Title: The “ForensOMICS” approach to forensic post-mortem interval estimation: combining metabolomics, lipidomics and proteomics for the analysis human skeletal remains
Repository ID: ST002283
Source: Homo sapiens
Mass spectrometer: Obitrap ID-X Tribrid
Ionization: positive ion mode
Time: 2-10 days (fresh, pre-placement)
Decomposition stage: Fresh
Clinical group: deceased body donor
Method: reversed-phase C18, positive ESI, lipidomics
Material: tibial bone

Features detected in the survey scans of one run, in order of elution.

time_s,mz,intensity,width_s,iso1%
679,554.4641,3.4e5,6,-
679,919.7597,3.4e5,10,-
679,524.7103,3.3e5,15,-
679,651.1229,3.9e5,6,-
680,830.7245,1.4e6,6,56
680,949.8628,8.2e5,10,22
680,776.7505,7.2e5,5,58
680,422.3856,6.6e5,48,-
680,510.4378,6.3e5,6,33
680,944.7721,5.6e5,7,-
680,998.8748,4.6e5,9,-
680,1125.8292,4.5e5,6,-
680,549.0637,3.5e5,8,-
680,436.3649,3.2e5,10,-
680,480.3912,2.9e5,6,-
681,858.7550,9.6e5,7,65
681,708.5133,8.3e5,16,55
681,592.4210,6.3e5,17,-
681,927.7268,5.1e5,6,45
681,716.5537,4.5e5,10,39
681,1142.3694,4.5e5,4,80
681,974.8738,4.4e5,14,65
681,563.7385,3.5e5,6,-
681,539.0510,3.5e5,36,-
681,953.7427,3.3e5,6,53
681,821.8083,3.3e5,3,50
681,958.8443,2.8e5,8,-
682,976.8179,1.6e6,6,66
682,847.8234,9.9e5,4,55
682,534.0540,6.3e5,11,-
682,847.6797,6.1e5,5,-
682,878.6428,4.9e5,10,-
682,874.6984,4.5e5,7,40
682,824.7478,4.2e5,4,-
682,884.7708,4.1e5,9,-
682,999.8791,3.7e5,10,-
682,585.4782,3.5e5,14,-
682,466.3756,3.3e5,46,-
682,930.8123,3.2e5,5,50
682,815.7976,3.0e5,7,-
684,873.6955,5.8e5,7,-
684,899.7112,4.5e5,7,-
684,829.7082,3.5e5,5,-
686,745.6335,5.6e5,4,45
686,900.7142,2.9e5,14,-
686,908.7500,1.0e6,5,76
686,856.7399,6.9e5,10,70
686,808.7390,5.0e5,5,46
686,887.6117,3.6e5,5,-
686,787.6229,3.5e5,4,-
686,862.7493,2.8e5,4,-
688,533.7195,6.4e5,4,-
688,614.4493,4.3e5,4,-
688,636.7815,4.2e5,5,80
688,469.3621,3.8e5,5,-
688,700.5585,3.6e5,3,-
688,651.4569,2.9e5,6,-
688,640.5377,2.9e5,3,-
688,968.1684,2.8e5,3,-
688,866.7814,1.4e6,7,67
688,898.7580,8.9e5,5,40
688,834.7551,8.5e5,6,-
688,813.6392,4.4e5,6,55
688,960.8578,3.4e5,8,-
688,934.8438,2.9e5,8,89
690,868.7870,3.2e5,7,-
690,860.7705,1.0e6,8,64
691,859.1045,2.9e5,10,-
691,839.6535,5.9e5,8,70
691,819.8193,2.8e5,4,-
693,875.7822,1.5e6,7,-
693,887.7896,6.3e5,6,-
693,945.6529,4.1e5,11,-
693,802.7670,3.2e5,5,-
693,436.4010,2.9e5,5,-
695,886.7860,1.1e6,7,-
695,954.8472,2.9e5,11,-
695,849.8395,1.1e6,4,48
695,778.7663,1.0e6,3,67
695,912.8014,9.8e5,7,75
695,891.6850,8.8e5,9,-
695,865.6694,7.6e5,6,62
695,1052.7674,6.3e5,2,-
695,885.7696,5.2e5,2,-
695,837.0923,5.1e5,2,-
695,823.8247,5.0e5,3,59
695,684.6307,4.1e5,4,57
695,882.7555,4.1e5,8,-
695,755.6968,3.7e5,12,-
695,528.4390,3.3e5,7,-
695,596.5110,3.3e5,11,-
695,909.6225,2.8e5,9,-
696,712.6621,5.0e5,4,72
697,868.7402,8.5e5,6,-
699,892.6887,3.7e5,9,-
700,908.7710,4.3e5,4,67
700,939.8211,3.5e5,5,-
700,883.7597,3.2e5,4,-
700,914.7818,3.1e5,9,58
700,917.7003,4.9e5,8,68
